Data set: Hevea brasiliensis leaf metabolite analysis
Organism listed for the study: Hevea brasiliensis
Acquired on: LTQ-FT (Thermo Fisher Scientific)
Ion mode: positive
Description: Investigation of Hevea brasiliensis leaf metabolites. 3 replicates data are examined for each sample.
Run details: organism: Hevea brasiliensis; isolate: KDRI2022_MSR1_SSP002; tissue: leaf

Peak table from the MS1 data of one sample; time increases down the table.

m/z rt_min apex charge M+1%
609.285 5.03 9.2e5 1 24
810.423 5.03 3.4e5 2 84
280.993 5.14 8.1e4 - -
208.039 5.17 3.5e4 - -
587.121 5.36 1.6e5 - -
376.038 5.36 1.1e5 1 15
365.030 5.36 4.0e4 - -
309.998 5.36 3.8e4 1 12
308.001 5.36 3.6e4 - -
235.181 5.39 4.3e4 - -
287.162 5.42 3.6e4 - -
446.733 5.45 3.9e4 - -
348.766 5.47 5.1e4 - -
484.689 5.47 4.5e4 - -
212.842 5.47 3.7e4 - -
296.804 5.50 5.0e4 - -
287.162 5.50 4.6e4 - -
554.644 5.50 4.3e4 - -
632.650 5.55 4.5e4 - -
548.688 5.55 4.1e4 - -
716.611 5.58 3.8e4 - -
374.809 5.63 2.7e5 - -
542.732 5.63 2.6e5 - -
626.693 5.63 2.5e5 1 19
458.770 5.63 2.1e5 - -
710.655 5.63 2.0e5 - -
290.847 5.63 2.0e5 - -
544.730 5.63 1.8e5 - -
712.653 5.63 1.5e5 - -
794.617 5.63 1.4e5 - -
460.768 5.63 1.1e5 - -
878.579 5.63 9.6e4 - -
292.846 5.63 8.9e4 - -
796.615 5.63 8.9e4 - -
206.886 5.63 8.3e4 - -
880.577 5.63 7.3e4 - -
964.539 5.63 6.8e4 - -
376.807 5.63 6.2e4 - -
290.841 5.63 6.0e4 - -
962.540 5.63 5.7e4 - -
374.799 5.63 4.7e4 - -
290.845 5.63 4.3e4 - -
206.883 5.63 4.2e4 - -
542.712 5.63 4.0e4 - -
630.689 5.63 4.0e4 - -
374.805 5.63 3.7e4 - -
206.885 5.63 3.6e4 - -
458.756 5.63 3.5e4 - -
716.621 5.66 6.0e4 - -
1139.654 5.66 4.9e4 1 65
1054.463 5.66 3.7e4 - -
632.659 5.69 4.3e4 - -
678.665 5.69 3.9e4 - -
297.036 5.71 5.0e4 - -
266.160 5.81 1.4e5 1 15
266.155 5.81 4.7e4 1 17
266.158 5.81 3.5e4 1 22
381.080 5.84 4.8e4 - -
475.177 5.84 3.5e4 - -
376.038 5.87 6.3e4 - -
293.146 5.93 6.7e4 - -
564.214 6.08 1.9e5 - -
814.284 6.08 4.2e4 1 31
439.142 6.12 3.7e4 - -
490.177 6.16 2.0e5 1 20
378.035 6.16 5.4e4 1 17
810.416 6.19 5.1e4 2 111
462.182 6.19 3.8e4 - -
325.113 6.22 7.3e5 1 8
325.106 6.22 1.4e5 1 13
325.110 6.22 9.2e4 1 17
337.111 6.22 4.1e4 - -
652.230 6.25 9.0e4 1 26
522.203 6.28 2.9e5 1 18
527.159 6.28 2.2e5 1 16
543.133 6.28 1.0e5 1 10
1026.372 6.28 9.8e4 1 46
1031.329 6.28 6.9e4 1 30
522.185 6.28 5.0e4 - -
522.195 6.28 4.2e4 - -
527.151 6.28 3.7e4 - -
527.140 6.28 3.6e4 - -
864.320 6.32 7.5e4 1 21
1206.435 6.32 4.6e4 - -
869.276 6.32 4.5e4 1 33
667.229 6.32 4.4e4 1 21
365.105 6.34 3.0e5 1 11
702.254 6.34 5.6e4 - -
702.235 6.34 5.2e4 1 23
360.150 6.37 5.3e5 1 15
1044.384 6.37 1.4e5 - -
360.141 6.37 1.2e5 1 15
381.079 6.37 1.1e5 1 11
685.241 6.37 9.1e4 1 22
360.147 6.37 8.9e4 - -
343.124 6.37 8.8e4 1 9
376.038 6.37 7.8e4 1 21
505.177 6.37 5.4e4 - -
235.180 6.37 3.7e4 1 18
342.140 6.40 7.3e4 - -
649.219 6.40 7.3e4 1 33
487.166 6.40 6.2e4 - -
365.096 6.40 5.8e4 - -
684.256 6.40 4.5e4 1 20
1027.356 6.40 4.0e4 - -
255.098 6.43 7.2e4 - -
366.109 6.43 4.7e4 1 18
504.193 6.43 4.2e4 1 31
476.198 6.43 3.8e4 - -
689.212 6.45 3.6e4 - -
548.162 6.48 5.0e4 - -
702.267 6.51 2.5e5 1 25
365.107 6.51 2.5e5 1 15
458.187 6.51 4.0e4 - -
707.222 6.54 3.6e5 1 25
1049.338 6.54 8.0e4 1 38
704.214 6.54 6.6e4 2 54
245.077 6.54 6.5e4 1 11
707.189 6.54 6.0e4 - -
1045.388 6.54 4.7e4 - -
587.193 6.58 1.1e5 1 19
533.155 6.58 6.4e4 2 37
707.210 6.58 5.0e4 - -
875.273 6.58 4.1e4 2 65
244.093 6.62 1.7e5 1 9
244.091 6.62 5.1e4 1 14
586.209 6.65 4.4e5 1 28
244.093 6.65 1.8e5 1 8
928.327 6.65 9.4e4 1 39
244.089 6.65 6.3e4 1 12
365.106 6.68 1.5e5 - -
487.179 6.68 4.0e4 - -
716.236 6.72 4.7e4 1 26
235.180 6.85 5.6e4 - -
589.159 6.85 5.0e4 1 14
471.096 6.87 7.7e4 1 12
487.061 6.87 4.3e4 1 11
376.038 6.92 1.2e5 - -
490.177 6.92 6.8e4 1 20
495.132 6.92 6.7e4 1 21
308.001 6.92 3.6e4 - -
235.181 7.00 5.5e4 1 17
497.148 7.02 1.2e5 1 14
492.192 7.02 8.4e4 - -
662.214 7.09 2.3e5 1 26
321.116 7.09 9.9e4 - -
316.160 7.09 6.1e4 - -
624.234 7.09 5.7e4 1 15
629.190 7.09 4.4e4 - -
662.185 7.09 3.7e4 - -
662.203 7.09 3.6e4 - -
664.117 7.13 1.7e5 1 29
667.170 7.13 1.1e5 1 32
348.071 7.13 7.0e4 - -
627.175 7.13 5.7e4 - -
332.134 7.16 9.0e4 - -
613.160 7.16 3.7e4 - -
308.089 7.21 7.7e4 1 23
309.094 7.21 6.0e4 - -
308.091 7.23 4.2e5 1 15
308.085 7.23 1.2e5 1 14
615.175 7.26 5.1e4 - -
376.038 7.28 1.4e5 1 19
308.091 7.38 1.1e5 - -
308.001 7.38 4.1e4 - -
309.998 7.38 4.0e4 - -
1123.679 7.38 4.0e4 - -
235.181 7.58 5.6e4 - -
235.181 7.78 6.6e4 - -
380.032 7.93 3.6e4 1 19
235.181 8.28 5.4e4 1 14
235.181 8.71 4.8e4 - -
807.064 8.79 5.1e4 - -
407.043 8.82 7.4e4 1 14
308.021 8.82 3.7e4 2 21
615.036 8.91 1.1e5 1 20
378.035 8.94 9.5e4 - -
235.181 8.94 5.4e4 1 15
429.025 8.94 3.7e4 1 13
380.032 8.94 3.5e4 1 17
235.181 9.37 7.7e4 1 15
235.180 9.50 4.7e4 - -
308.091 9.53 4.9e5 1 15
308.085 9.53 1.4e5 1 5
664.117 9.53 1.1e5 1 30
308.089 9.53 9.2e4 1 8
615.036 9.56 1.6e5 1 21
407.043 9.56 1.3e5 - -
807.064 9.56 7.6e4 - -
215.016 9.56 6.4e4 - -
404.035 9.56 5.1e4 - -
210.061 9.56 4.1e4 - -
256.043 9.56 3.8e4 - -
308.021 9.59 5.0e4 - -
332.134 9.66 4.2e4 1 10
235.181 9.68 5.2e4 - -
235.181 9.91 4.1e4 - -
235.181 10.21 4.7e4 1 17
235.181 10.53 9.1e4 1 16
380.032 10.53 4.1e4 - -
